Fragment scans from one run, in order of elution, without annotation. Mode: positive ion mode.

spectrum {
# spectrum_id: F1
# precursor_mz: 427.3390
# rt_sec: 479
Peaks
109.099 = 5
159.119 = 4
243.175 = 5
381.317 = 12
427.339 = 100
}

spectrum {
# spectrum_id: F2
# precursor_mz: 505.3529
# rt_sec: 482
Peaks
337.163 = 2
502.383 = 33
503.295 = 2
503.384 = 12
505.353 = 100
}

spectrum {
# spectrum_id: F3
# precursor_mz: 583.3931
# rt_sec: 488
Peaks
89.061 = 2
133.087 = 3
177.117 = 3
227.129 = 2
337.106 = 2
371.241 = 2
483.364 = 5
558.019 = 4
580.369 = 2
580.877 = 2
581.386 = 3
583.395 = 100
}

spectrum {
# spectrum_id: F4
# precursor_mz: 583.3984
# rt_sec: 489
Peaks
245.143 = 2
267.166 = 3
337.108 = 2
483.374 = 5
558.015 = 3
580.362 = 3
581.363 = 4
583.396 = 100
}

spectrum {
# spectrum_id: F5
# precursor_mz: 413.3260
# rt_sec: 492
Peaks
366.413 = 3
378.417 = 4
396.424 = 15
397.424 = 3
411.365 = 2
413.327 = 100
}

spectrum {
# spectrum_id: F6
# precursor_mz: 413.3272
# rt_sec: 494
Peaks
366.405 = 3
378.413 = 2
396.423 = 11
397.422 = 2
411.314 = 2
413.326 = 100
}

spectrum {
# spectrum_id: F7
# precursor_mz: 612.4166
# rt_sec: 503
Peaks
117.090 = 2
133.085 = 3
233.177 = 2
259.034 = 2
269.139 = 2
315.098 = 4
317.171 = 2
337.101 = 2
389.170 = 2
543.235 = 2
609.408 = 6
609.898 = 3
610.410 = 2
612.415 = 100
}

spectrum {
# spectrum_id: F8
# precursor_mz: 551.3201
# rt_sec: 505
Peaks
337.108 = 3
449.262 = 10
451.274 = 5
477.252 = 10
495.253 = 5
549.306 = 8
549.379 = 5
551.322 = 100
}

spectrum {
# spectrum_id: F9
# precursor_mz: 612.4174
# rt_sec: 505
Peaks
259.034 = 3
283.259 = 2
315.103 = 4
317.178 = 3
459.284 = 2
609.366 = 3
609.411 = 4
610.341 = 3
612.417 = 100
}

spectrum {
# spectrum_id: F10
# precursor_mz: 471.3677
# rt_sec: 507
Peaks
121.100 = 4
157.099 = 4
251.052 = 6
307.110 = 8
363.174 = 5
369.362 = 5
453.333 = 4
469.347 = 7
471.370 = 100
}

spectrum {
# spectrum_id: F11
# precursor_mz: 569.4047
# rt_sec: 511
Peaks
567.368 = 3
569.404 = 100
}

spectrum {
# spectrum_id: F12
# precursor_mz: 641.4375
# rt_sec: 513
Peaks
305.159 = 1
325.200 = 6
326.195 = 1
337.106 = 7
505.340 = 3
638.426 = 3
638.912 = 2
639.401 = 5
641.437 = 100
}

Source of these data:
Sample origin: Homo sapiens
Mass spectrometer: maXis
Preparation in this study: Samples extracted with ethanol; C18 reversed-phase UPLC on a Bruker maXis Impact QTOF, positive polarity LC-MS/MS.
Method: C18 RP-UPLC maXis Impact positive mode
Material: skin swab
Clinical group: healthy late preterm infant
